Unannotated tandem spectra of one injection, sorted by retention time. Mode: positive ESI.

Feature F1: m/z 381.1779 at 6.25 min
peak_list = [
    (379.248,317),
    (375.164,457),
    (349.140,320),
    (264.083,341),
    (263.079,755),
    (250.076,471),
    (236.054,256),
    (235.111,301),
    (232.065,265),
    (194.112,431),
    (180.101,445),
    (179.086,265),
    (168.101,999),
    (155.067,495),
    (147.044,234),
    (145.100,246),
    (139.113,310),
    (108.081,497)
]

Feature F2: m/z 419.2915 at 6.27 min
peak_list = [
    (419.291,262),
    (417.274,108),
    (296.150,56),
    (295.142,148),
    (292.114,77),
    (232.093,52),
    (180.103,88),
    (168.103,58),
    (167.101,73),
    (166.083,54),
    (160.072,70),
    (135.117,56),
    (126.092,62),
    (124.057,86),
    (123.056,999),
    (107.090,59),
    (106.031,67),
    (95.088,54)
]

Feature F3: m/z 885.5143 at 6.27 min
peak_list = [
    (885.516,999),
    (883.497,234),
    (761.435,92),
    (760.429,260),
    (759.421,48),
    (758.413,46),
    (635.343,49),
    (594.337,52),
    (593.336,129),
    (592.322,50),
    (591.321,101),
    (470.254,56),
    (469.251,70),
    (468.251,231),
    (466.228,81),
    (344.171,75),
    (343.167,238),
    (180.101,65)
]

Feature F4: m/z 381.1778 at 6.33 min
peak_list = [
    (375.158,191),
    (367.163,139),
    (345.173,211),
    (344.170,362),
    (343.167,999),
    (283.153,226),
    (274.095,151),
    (268.084,167),
    (225.142,219),
    (218.094,129),
    (194.118,264),
    (180.102,284),
    (168.102,725),
    (166.089,284),
    (155.071,238),
    (150.092,152),
    (136.077,160),
    (108.081,143)
]

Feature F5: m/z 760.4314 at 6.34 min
peak_list = [
    (760.433,267),
    (469.255,122),
    (468.252,346),
    (456.250,43),
    (344.171,280),
    (343.167,999),
    (180.101,52)
]

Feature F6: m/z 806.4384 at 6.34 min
peak_list = [
    (806.439,999),
    (804.415,76),
    (682.358,72),
    (681.359,108),
    (663.288,60),
    (595.357,192),
    (470.261,77),
    (439.187,57),
    (389.173,84),
    (345.178,90),
    (343.167,86),
    (303.169,59),
    (293.189,59),
    (185.079,60),
    (180.103,212),
    (173.081,83),
    (168.103,58),
    (155.070,82)
]

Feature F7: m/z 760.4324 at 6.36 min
peak_list = [
    (760.433,231),
    (469.254,94),
    (468.251,307),
    (456.249,47),
    (344.170,238),
    (343.167,999)
]

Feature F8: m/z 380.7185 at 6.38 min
peak_list = [
    (375.151,178),
    (344.178,317),
    (343.167,999),
    (338.269,169),
    (336.266,186),
    (245.123,163),
    (239.181,186),
    (236.063,167),
    (224.094,176),
    (206.040,182),
    (180.103,669),
    (176.110,254),
    (168.101,590),
    (166.087,167),
    (156.079,248),
    (150.089,190),
    (148.074,184),
    (126.094,354)
]

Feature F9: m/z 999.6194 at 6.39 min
peak_list = [
    (481.295,374),
    (456.318,243),
    (455.316,682),
    (453.300,406),
    (439.321,212),
    (438.308,352),
    (437.307,999),
    (435.291,480),
    (419.297,277),
    (391.299,390),
    (235.133,444),
    (203.177,250),
    (201.163,441),
    (199.148,225),
    (191.180,286),
    (187.147,444),
    (173.130,297),
    (155.070,269)
]

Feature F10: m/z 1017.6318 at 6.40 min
peak_list = [
    (499.304,280),
    (483.311,519),
    (482.304,302),
    (481.295,642),
    (456.323,430),
    (455.317,999),
    (453.303,543),
    (451.286,449),
    (437.307,950),
    (435.285,523),
    (419.294,379),
    (409.307,516),
    (391.301,718),
    (233.154,245),
    (203.180,328),
    (201.163,406),
    (187.148,492),
    (155.071,899)
]

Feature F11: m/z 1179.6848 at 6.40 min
peak_list = [
    (499.306,349),
    (482.302,291),
    (481.296,767),
    (471.310,448),
    (456.316,294),
    (455.313,977),
    (454.302,327),
    (453.300,717),
    (438.306,271),
    (437.306,999),
    (435.291,296),
    (419.298,402),
    (391.298,572),
    (235.131,297),
    (203.180,241),
    (201.166,305),
    (173.086,289),
    (155.070,425)
]

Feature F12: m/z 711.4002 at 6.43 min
peak_list = [
    (621.367,515),
    (596.358,220),
    (595.355,541),
    (586.322,404),
    (585.305,770),
    (584.306,241),
    (470.271,409),
    (468.253,220),
    (418.145,271),
    (345.142,216),
    (343.168,787),
    (294.134,700),
    (293.191,234),
    (293.129,225),
    (248.129,325),
    (194.123,313),
    (180.105,999),
    (126.090,265)
]

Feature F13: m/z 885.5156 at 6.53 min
peak_list = [
    (885.518,635),
    (883.492,63),
    (761.435,245),
    (760.432,384),
    (635.340,64),
    (595.348,106),
    (594.339,469),
    (593.421,121),
    (593.337,999),
    (470.256,83),
    (469.252,158),
    (468.252,678),
    (344.172,186),
    (343.165,637),
    (301.160,139),
    (289.155,70),
    (180.103,124),
    (155.071,149)
]

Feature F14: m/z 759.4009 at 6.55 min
peak_list = [
    (596.356,203),
    (595.349,391),
    (471.269,145),
    (470.265,386),
    (405.220,115),
    (396.236,331),
    (395.235,900),
    (345.182,137),
    (342.135,213),
    (304.173,126),
    (303.171,784),
    (281.136,259),
    (280.133,992),
    (271.151,297),
    (270.149,999),
    (253.144,120),
    (252.138,264),
    (210.129,117)
]

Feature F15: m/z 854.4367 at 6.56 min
peak_list = [
    (854.436,999),
    (729.353,143),
    (596.348,86),
    (595.358,88),
    (473.279,78),
    (455.194,76),
    (393.181,82),
    (368.190,111),
    (343.156,131),
    (305.185,122),
    (299.138,79),
    (243.133,114),
    (180.101,210),
    (173.080,109),
    (168.097,94),
    (155.066,116),
    (141.059,85),
    (126.097,94)
]

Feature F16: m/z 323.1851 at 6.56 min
peak_list = [
    (323.185,999),
    (259.101,73),
    (198.083,78),
    (191.120,83),
    (180.097,112),
    (173.074,67),
    (170.996,75),
    (169.099,88),
    (167.057,79),
    (159.093,70),
    (153.132,107),
    (150.096,69),
    (145.163,70),
    (133.032,67),
    (126.092,77),
    (122.083,68),
    (121.101,65),
    (101.857,78)
]

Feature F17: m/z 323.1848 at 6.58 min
peak_list = [
    (323.183,999),
    (303.109,114),
    (259.141,109),
    (221.219,181),
    (217.133,148),
    (203.071,109),
    (200.082,111),
    (181.109,106),
    (180.103,341),
    (179.074,108),
    (177.140,114),
    (162.062,108),
    (161.115,120),
    (157.101,109),
    (145.101,109),
    (137.070,108),
    (115.003,118),
    (108.084,164)
]

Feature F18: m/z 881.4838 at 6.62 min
peak_list = [
    (881.486,999),
    (879.468,207),
    (760.433,193),
    (759.426,221),
    (758.410,184),
    (757.398,112),
    (756.405,228),
    (595.350,124),
    (593.333,393),
    (591.315,125),
    (468.251,311),
    (467.230,97),
    (466.235,275),
    (465.221,105),
    (464.229,117),
    (343.166,316),
    (180.102,182),
    (155.072,126)
]

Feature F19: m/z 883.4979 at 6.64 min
peak_list = [
    (883.500,999),
    (881.482,517),
    (760.436,178),
    (759.422,126),
    (758.414,238),
    (756.397,77),
    (594.342,90),
    (593.332,273),
    (592.315,76),
    (591.323,169),
    (469.254,66),
    (468.250,213),
    (467.244,86),
    (466.234,372),
    (456.245,60),
    (343.168,164),
    (180.102,96),
    (155.071,109)
]

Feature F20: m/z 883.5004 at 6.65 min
peak_list = [
    (883.496,999),
    (881.481,404),
    (760.428,78),
    (759.420,109),
    (758.412,186),
    (757.396,57),
    (756.398,73),
    (593.333,104),
    (591.317,136),
    (473.275,69),
    (468.248,119),
    (467.244,98),
    (466.235,285),
    (344.173,67),
    (343.165,143),
    (303.168,49),
    (180.104,65),
    (155.069,77)
]

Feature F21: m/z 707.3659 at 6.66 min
peak_list = [
    (707.370,999),
    (705.350,50),
    (689.362,47),
    (596.356,78),
    (595.350,191),
    (584.282,52),
    (583.286,105),
    (582.283,316),
    (580.267,88),
    (564.271,86),
    (504.251,56),
    (470.266,84),
    (458.202,54),
    (457.197,161),
    (439.187,98),
    (417.202,44),
    (345.182,49),
    (290.101,139)
]

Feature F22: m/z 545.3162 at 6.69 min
peak_list = [
    (543.322,80),
    (423.251,176),
    (422.240,385),
    (421.236,999),
    (420.231,758),
    (407.216,83),
    (406.214,179),
    (363.212,123),
    (362.226,82),
    (361.218,96),
    (348.206,134),
    (300.184,109),
    (300.144,83),
    (299.139,90),
    (180.101,120),
    (133.098,88),
    (126.092,84),
    (123.107,90)
]

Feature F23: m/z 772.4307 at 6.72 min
peak_list = [
    (772.432,999),
    (648.348,236),
    (647.343,312),
    (595.352,206),
    (572.244,161),
    (376.166,193),
    (370.197,158),
    (368.187,210),
    (358.129,158),
    (305.183,186),
    (235.112,166),
    (181.092,158),
    (180.104,601),
    (169.100,169),
    (168.102,166),
    (155.072,343),
    (136.075,248),
    (120.079,181)
]

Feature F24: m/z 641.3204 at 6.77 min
peak_list = [
    (517.241,484),
    (516.233,999),
    (431.180,470),
    (429.167,689),
    (413.183,233),
    (303.167,616),
    (303.138,375),
    (302.157,238),
    (301.154,507),
    (293.186,273),
    (224.113,254),
    (223.109,597),
    (222.112,219),
    (206.081,252),
    (204.103,413),
    (181.105,240),
    (180.104,555),
    (168.103,343)
]

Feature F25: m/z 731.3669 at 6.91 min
peak_list = [
    (619.338,91),
    (618.338,336),
    (617.334,999),
    (536.160,62),
    (493.253,86),
    (492.251,352),
    (440.191,96),
    (439.181,81),
    (419.223,62),
    (367.164,63),
    (327.175,74),
    (315.168,94),
    (294.131,63),
    (281.171,88),
    (202.085,122),
    (190.083,65),
    (180.103,145),
    (110.080,65)
]

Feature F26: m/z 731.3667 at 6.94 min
peak_list = [
    (618.335,274),
    (617.329,641),
    (492.233,276),
    (440.197,418),
    (439.283,221),
    (439.185,999),
    (405.213,225),
    (391.243,235),
    (317.113,240),
    (315.176,308),
    (314.105,257),
    (298.119,218),
    (294.135,386),
    (223.164,259),
    (202.085,270),
    (180.101,545),
    (168.104,218),
    (110.075,220)
]

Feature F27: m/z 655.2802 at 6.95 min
peak_list = [
    (655.279,999),
    (597.269,21),
    (596.258,29),
    (591.307,12),
    (586.998,10),
    (490.272,11),
    (452.231,12),
    (371.133,11),
    (356.071,13),
    (301.160,12),
    (299.139,13),
    (272.140,13),
    (258.149,12),
    (236.130,12),
    (202.087,11),
    (180.102,36),
    (177.053,10),
    (124.076,10)
]

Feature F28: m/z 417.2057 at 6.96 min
peak_list = [
    (414.330,182),
    (398.331,408),
    (295.144,999),
    (280.119,231),
    (273.230,258),
    (271.202,329),
    (269.189,206),
    (254.203,213),
    (253.193,217),
    (233.138,218),
    (205.124,200),
    (175.121,195),
    (172.111,213),
    (161.131,197),
    (159.114,286),
    (145.101,197),
    (136.075,226),
    (125.096,213)
]

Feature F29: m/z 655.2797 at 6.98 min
peak_list = [
    (655.280,999),
    (597.273,75),
    (556.319,63),
    (531.253,54),
    (523.225,63),
    (470.844,50),
    (465.252,48),
    (357.217,58),
    (343.118,55),
    (293.187,87),
    (282.151,50),
    (222.104,51),
    (220.036,48),
    (219.167,63),
    (210.117,66),
    (180.103,129),
    (165.091,79),
    (130.065,54)
]

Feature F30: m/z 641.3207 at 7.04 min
peak_list = [
    (624.301,131),
    (517.237,376),
    (516.237,999),
    (431.183,224),
    (430.170,167),
    (429.168,675),
    (413.166,163),
    (357.181,92),
    (329.154,144),
    (303.133,135),
    (302.158,189),
    (301.157,490),
    (287.140,128),
    (275.176,104),
    (273.180,104),
    (243.149,92),
    (180.101,168),
    (155.072,101)
]

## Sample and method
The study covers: Homo sapiens, Rattus norvegicus
Instrument: maXis
Preparation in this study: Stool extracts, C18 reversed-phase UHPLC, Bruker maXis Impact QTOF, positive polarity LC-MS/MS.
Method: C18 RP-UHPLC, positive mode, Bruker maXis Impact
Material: stool
Dataset: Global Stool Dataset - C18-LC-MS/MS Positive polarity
